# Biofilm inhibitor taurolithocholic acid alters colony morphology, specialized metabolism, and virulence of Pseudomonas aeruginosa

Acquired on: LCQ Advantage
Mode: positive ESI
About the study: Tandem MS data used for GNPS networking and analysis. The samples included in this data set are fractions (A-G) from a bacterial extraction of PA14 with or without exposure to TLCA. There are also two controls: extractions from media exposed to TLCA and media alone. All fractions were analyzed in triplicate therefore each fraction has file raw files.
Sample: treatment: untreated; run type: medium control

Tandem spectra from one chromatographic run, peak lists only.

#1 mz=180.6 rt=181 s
M/Z: 180.6,166.7,162.9,161.9,150.7,149.7,148.6,147.8,139.1,134.8,126.8,119.8,106.2,78.8
I(rel): 428,111,999,470,104,310,475,232,81,344,167,451,114,85

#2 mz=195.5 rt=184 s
M/Z: 195.6,181.3,180.4,176.7,163.6,162.7,161.9,137.8,132.5,122.8
I(rel): 43,111,723,42,229,999,98,160,237,71

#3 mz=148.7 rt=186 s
M/Z: 148.4,134.7,131.0,129.9,125.0,120.5,116.7,112.9,102.1
I(rel): 93,337,57,326,103,226,999,63,141

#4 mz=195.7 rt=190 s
M/Z: 195.7,192.8,181.5,180.6,177.8,163.7,162.9,150.9,148.8,126.7,110.0,96.6,88.8
I(rel): 107,41,538,147,149,999,266,40,98,48,42,64,77

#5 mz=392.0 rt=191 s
M/Z: 363.2,279.8,278.8,260.8,259.9,166.7,163.9,149.0,121.0
I(rel): 40,162,700,199,73,537,43,999,68

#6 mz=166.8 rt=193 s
M/Z: 152.7,151.7,148.9,138.5,134.7,122.9,104.8,94.0
I(rel): 999,267,942,316,309,58,445,144

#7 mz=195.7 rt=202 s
M/Z: 195.5,181.5,180.6,179.5,163.8,163.0
I(rel): 45,547,155,47,999,82

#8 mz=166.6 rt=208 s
M/Z: 152.5,151.6,148.8,148.1,137.7,134.7,119.9,105.6,104.8,83.7,80.4,75.8,61.0
I(rel): 999,140,384,78,290,315,300,92,192,157,84,86,48

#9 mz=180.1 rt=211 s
M/Z: 165.7,162.7,161.9,149.6,147.6,146.6,143.8,137.0,129.9,122.9,120.8,106.0,93.9,72.8
I(rel): 126,999,78,780,489,149,124,229,128,401,314,65,156,123

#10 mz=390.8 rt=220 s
M/Z: 385.6,376.6,357.6,353.3,344.4,278.6,277.9,267.7,260.6,258.3,166.7,149.0,112.6
I(rel): 92,236,179,100,70,545,155,44,78,81,718,999,87

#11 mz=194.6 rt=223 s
M/Z: 194.7,179.7,179.1,166.9,165.2,162.8,161.7,151.0
I(rel): 46,352,481,47,68,76,999,42

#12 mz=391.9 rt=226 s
M/Z: 358.7,349.0,327.4,320.1,279.8,278.6,260.1,166.7,149.8,148.9
I(rel): 125,55,58,53,58,346,71,572,86,999

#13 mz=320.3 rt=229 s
M/Z: 320.3,318.8,305.8,305.1,304.0,301.8,293.6,292.0,291.2,287.6,277.7,245.5,208.8,138.7
I(rel): 125,111,999,739,89,146,299,175,94,135,112,64,82,132

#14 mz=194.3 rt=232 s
M/Z: 179.6,176.8,161.6,159.0,135.1
I(rel): 948,275,999,64,83

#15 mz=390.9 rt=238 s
M/Z: 368.8,300.9,278.6,272.3,260.6,166.9,149.0
I(rel): 58,51,677,62,124,239,999

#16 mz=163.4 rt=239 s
M/Z: 149.7,148.7,146.7,145.6,144.9,135.7,134.6,133.4,131.7,130.8,125.7,118.7,117.8,106.8
I(rel): 999,362,144,66,169,142,213,455,288,42,59,290,54,175

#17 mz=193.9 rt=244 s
M/Z: 194.1,179.6,178.9,177.6,176.7,164.8,161.7,148.7,121.9
I(rel): 63,945,127,88,71,65,999,57,63

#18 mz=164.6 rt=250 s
M/Z: 150.5,149.6,137.2,133.6,132.8,131.8,104.9
I(rel): 234,999,45,158,366,301,210

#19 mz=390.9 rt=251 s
M/Z: 367.4,360.4,330.6,278.8,260.6,259.8,166.7,149.0
I(rel): 42,44,84,646,363,98,456,999

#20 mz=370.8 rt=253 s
M/Z: 368.9,356.5,354.7,333.8,328.3,326.2,324.5,316.2,306.8,259.1,128.8
I(rel): 161,185,999,58,238,232,96,514,44,123,49

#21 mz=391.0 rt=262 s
M/Z: 361.9,357.5,318.8,278.7,260.1,166.8,148.9,112.6
I(rel): 46,70,51,712,131,229,999,42

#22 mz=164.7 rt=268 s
M/Z: 153.4,150.7,149.7,146.8,146.1,133.7,132.8,131.6,120.7,120.0,108.8,104.8,101.9,89.9
I(rel): 136,317,999,64,405,897,410,741,85,81,213,144,51,138

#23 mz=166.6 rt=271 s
M/Z: 152.4,148.9,147.7,138.7,134.7,133.9,133.1,120.4,107.1,105.0,66.7
I(rel): 999,772,459,125,409,135,139,301,145,378,114

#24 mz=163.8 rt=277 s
M/Z: 149.6,148.9,145.1,133.5,131.7,130.7,124.0,120.0,118.7,117.6,106.8,106.2,104.8,90.7
I(rel): 601,89,179,999,431,84,67,303,178,123,308,140,59,68

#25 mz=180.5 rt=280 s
M/Z: 166.4,165.2,162.6,150.7,149.5,148.4,147.7,143.5,122.9,121.2,119.9,104.8
I(rel): 252,172,999,176,46,100,95,190,230,91,59,113

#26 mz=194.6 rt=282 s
M/Z: 179.6,176.8,175.7,163.8,162.7,161.7,160.9,144.6,132.7
I(rel): 999,122,50,61,64,608,82,51,71

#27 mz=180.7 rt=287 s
M/Z: 169.8,165.4,162.9,149.6,148.7,135.4,133.4,122.9,120.9,119.6,106.0,104.8
I(rel): 73,89,999,268,757,58,61,97,484,82,72,698

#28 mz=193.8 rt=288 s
M/Z: 179.5,178.6,177.0,174.9,165.0,161.6,153.9,150.8,146.7,131.7,118.8
I(rel): 999,164,61,155,41,832,51,98,58,57,44

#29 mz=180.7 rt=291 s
M/Z: 166.6,165.7,162.8,152.6,148.8,138.6,134.5,125.3,122.9,119.6,104.7,82.9
I(rel): 71,94,999,178,254,94,72,65,275,72,200,42

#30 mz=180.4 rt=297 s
M/Z: 166.6,165.5,162.9,162.2,151.5,149.3,147.4,123.0,122.0,119.8,105.9,105.0,92.8,73.5
I(rel): 83,47,999,549,103,246,117,186,232,287,185,113,192,193
